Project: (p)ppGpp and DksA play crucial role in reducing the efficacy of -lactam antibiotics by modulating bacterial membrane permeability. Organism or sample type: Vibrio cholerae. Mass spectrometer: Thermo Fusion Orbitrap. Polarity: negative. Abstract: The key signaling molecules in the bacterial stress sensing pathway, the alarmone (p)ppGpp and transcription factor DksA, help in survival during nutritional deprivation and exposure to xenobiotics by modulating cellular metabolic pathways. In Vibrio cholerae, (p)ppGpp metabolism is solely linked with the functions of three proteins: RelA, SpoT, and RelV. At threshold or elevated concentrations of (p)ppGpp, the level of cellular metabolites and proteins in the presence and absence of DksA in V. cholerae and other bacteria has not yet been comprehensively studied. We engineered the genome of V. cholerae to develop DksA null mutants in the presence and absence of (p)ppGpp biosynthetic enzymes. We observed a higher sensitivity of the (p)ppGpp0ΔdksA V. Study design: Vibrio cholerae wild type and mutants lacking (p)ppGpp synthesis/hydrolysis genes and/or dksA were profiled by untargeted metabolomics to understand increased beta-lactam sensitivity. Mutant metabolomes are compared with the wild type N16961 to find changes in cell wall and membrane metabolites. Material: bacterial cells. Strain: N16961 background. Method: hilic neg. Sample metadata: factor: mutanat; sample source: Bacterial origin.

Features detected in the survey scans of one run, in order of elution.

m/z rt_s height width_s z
450.9801 439 5.7e4 19 -
362.9819 441 1.9e5 18 1
280.9788 441 1.5e5 18 -
575.9971 441 1.5e5 16 -
141.0357 441 1.4e5 16 -
614.9863 441 1.3e5 16 -
696.9894 441 1.1e5 16 -
762.9616 441 1.1e5 16 -
680.9582 441 7.6e4 18 1
140.9956 442 1.7e5 19 -
668.9778 442 1.3e5 12 1
586.9744 442 7.8e4 16 1
127.0011 444 8.1e6 18 1
291.0076 444 3.3e6 16 1
373.0106 444 3.0e6 16 1
209.0044 444 1.4e6 18 1
492.9906 444 9.3e5 16 1
410.9875 444 7.0e5 16 1
116.9723 444 4.0e5 28 -
331.0001 444 2.9e5 18 1
141.0373 444 2.9e5 11 -
140.9969 444 2.2e5 9 -
276.9919 444 2.2e5 16 1
248.9970 444 2.2e5 19 1
358.9951 444 2.1e5 16 -
141.0324 444 1.9e5 19 -
560.9780 444 1.8e5 16 1
413.0031 444 1.7e5 18 -
926.9682 444 1.6e5 12 1
478.9750 444 1.5e5 16 1
806.9880 444 1.5e5 12 1
140.5732 444 1.4e5 12 -
523.0012 444 1.4e5 14 1
495.0062 444 1.4e5 16 -
690.9920 444 1.4e5 12 -
141.4633 444 1.4e5 14 -
724.9843 444 1.3e5 16 1
440.9980 444 1.3e5 16 1
396.9719 444 1.3e5 16 -
118.9694 444 1.2e5 32 -
888.9910 444 1.2e5 12 1
627.9762 444 1.1e5 14 -
832.9844 444 1.0e5 11 -
140.9995 444 1.0e5 11 -
772.9948 444 9.4e4 12 -
768.0206 444 9.2e4 11 2
865.0294 444 8.6e4 12 -
739.5025 444 7.7e4 11 -
970.9944 444 7.4e4 11 -
698.5004 444 7.0e4 11 2
944.0082 444 6.7e4 7 -
761.0128 444 6.1e4 7 -
702.9713 444 6.0e4 12 -
838.0442 444 5.6e4 11 -
141.0168 446 1.0e8 16 1
305.0233 446 2.6e7 14 1
387.0263 446 2.0e7 14 1
223.0201 446 1.6e7 16 1
469.0293 446 1.2e7 14 1
551.0325 446 7.7e6 12 1
633.0354 446 4.3e6 11 1
715.0387 446 2.5e6 11 1
345.0157 446 2.1e6 16 1
455.0137 446 1.8e6 16 1
263.0127 446 1.8e6 18 1
537.0168 446 1.2e6 14 1
427.0187 446 1.2e6 16 1
574.9937 446 1.1e6 14 -
656.9969 446 1.1e6 14 1
739.0001 446 8.3e5 12 1
509.0218 446 8.1e5 16 1
619.0199 446 7.9e5 12 1
797.0421 446 7.6e5 11 1
821.0036 446 6.2e5 11 1
903.0065 446 5.1e5 11 1
701.0232 446 4.8e5 14 1
879.0456 446 3.6e5 11 1
985.0099 446 2.7e5 9 1
591.0250 446 2.5e5 16 1
697.9986 446 2.3e5 11 1
124.0015 446 2.1e5 18 -
615.9955 446 2.0e5 11 1
642.9813 446 1.8e5 16 1
961.0490 446 1.8e5 11 1
783.0266 446 1.7e5 12 1
780.0014 446 1.5e5 9 1
709.9792 446 1.4e5 12 -
750.9808 446 1.3e5 12 -
844.9645 446 1.1e5 16 1
140.5720 446 1.1e5 16 -
791.9828 446 1.1e5 12 -
809.0235 446 1.0e5 7 2
608.9897 446 9.1e4 14 -
862.0036 446 9.0e4 7 -
526.9880 446 8.7e4 14 -
731.9926 446 8.7e4 11 -
850.0250 446 7.9e4 9 -
860.9958 446 7.8e4 12 -
657.4986 446 7.6e4 12 -
649.9891 446 7.2e4 12 2
605.0045 446 7.0e4 14 -
616.4975 446 6.8e4 12 -
873.9856 446 6.6e4 11 -
821.5053 446 6.3e4 7 -
914.9870 446 6.1e4 11 -
947.0326 446 6.1e4 12 -
127.9964 446 6.0e4 16 -
854.9979 446 5.9e4 11 -
686.0182 446 5.6e4 9 -
364.9790 446 5.6e4 18 -
403.0002 448 6.2e5 7 1
485.0032 448 5.3e5 7 1
567.0063 448 5.0e5 7 1
181.0094 448 4.3e5 19 1
649.0097 448 3.7e5 7 1
731.0128 448 2.2e5 7 -
444.9849 448 1.2e5 16 -
672.9709 448 1.1e5 9 1
778.9929 448 1.0e5 16 -
470.9876 448 1.0e5 7 -
754.9741 448 9.0e4 7 -
813.0157 448 8.6e4 7 -
836.9773 448 8.0e4 7 -
552.9908 448 7.5e4 7 1
634.9942 448 6.7e4 14 -
918.9796 448 6.7e4 7 -
320.9971 449 5.9e5 9 -
99.0062 449 5.1e5 25 -
360.9898 449 1.5e5 9 -
328.9844 449 1.5e5 21 -
442.9928 449 1.4e5 7 -
238.9940 449 1.3e5 9 -
590.9680 449 1.2e5 9 1
508.9647 449 1.1e5 9 -
524.9958 449 9.2e4 9 -
246.9814 451 1.9e5 23 -
278.9867 451 1.1e5 11 -
426.9615 451 6.5e4 11 -
262.9553 455 8.6e4 16 -
122.0246 456 5.6e4 12 -
156.9907 462 1.3e6 320 -
133.0141 465 8.0e4 82 -
157.9941 467 5.9e4 87 -
142.9751 469 1.2e5 318 -
158.9888 469 1.0e5 320 -
132.9463 471 7.3e4 16 -
96.9696 495 2.1e5 547 -
145.0981 511 2.6e5 12 1
173.1043 518 8.5e4 14 1
98.9667 526 5.6e4 16 -
89.0242 533 5.9e4 74 -
116.9723 568 7.0e4 55 -
89.0242 627 5.9e4 87 -
116.9723 634 6.0e4 35 -
116.9723 651 6.0e4 90 -
108.9018 653 6.0e4 136 -
166.9836 697 1.0e5 311 1
132.9463 724 1.3e5 295 -
89.0242 733 6.2e4 113 -
155.0016 736 9.8e4 320 -
122.0246 761 7.2e4 303 -
217.0031 766 1.1e5 292 -
111.0198 778 1.1e5 437 -
143.1076 786 3.2e5 230 -
156.9907 796 1.1e6 230 -
141.0168 796 4.0e5 230 -
132.9463 801 1.4e5 230 -
108.9018 814 5.9e4 131 -
142.9751 819 1.1e5 230 -
121.0293 846 6.1e4 103 -
122.0246 883 7.3e4 162 -
101.0242 909 6.2e4 54 -
166.9836 930 1.1e5 230 -
89.0242 941 6.5e4 223 -
201.0255 941 6.1e4 286 -
122.0246 975 6.8e4 64 -
119.0348 977 4.2e5 230 -
108.9018 977 6.0e4 94 -
101.0242 989 5.6e4 59 1
217.0031 993 1.2e5 393 -
121.0293 1040 6.6e4 173 -
122.0246 1050 6.5e4 63 -
122.0246 1094 6.2e4 46 -
75.0086 1098 6.3e4 236 -
122.0246 1120 6.7e4 15 -
75.0086 1136 6.4e4 42 -
89.0242 1137 6.8e4 184 -
101.0242 1141 6.1e4 26 -
122.0246 1150 6.9e4 33 -
101.0242 1153 5.8e4 34 -
122.0246 1159 6.5e4 66 -
297.1531 1164 2.8e5 9 1
311.1689 1166 8.8e5 9 1
325.1845 1168 7.5e5 11 1
279.2332 1168 1.0e5 11 1
255.2331 1169 9.5e5 12 1
281.2488 1169 1.8e5 9 1
339.2001 1169 1.7e5 9 1
283.2644 1171 8.8e5 12 1
166.9836 1173 1.4e5 212 -
227.0049 1173 1.0e5 642 -
155.0016 1178 1.5e5 506 1
134.8945 1215 9.1e4 96 -
96.9696 1244 1.4e5 326 -
98.9667 1251 5.7e4 103 -
135.9208 1308 6.6e4 43 -
197.8079 1318 8.7e4 67 -
195.8108 1318 7.0e4 66 -
135.9208 1322 6.2e4 9 -
135.9208 1332 6.4e4 11 -
101.0606 1340 6.5e4 172 -
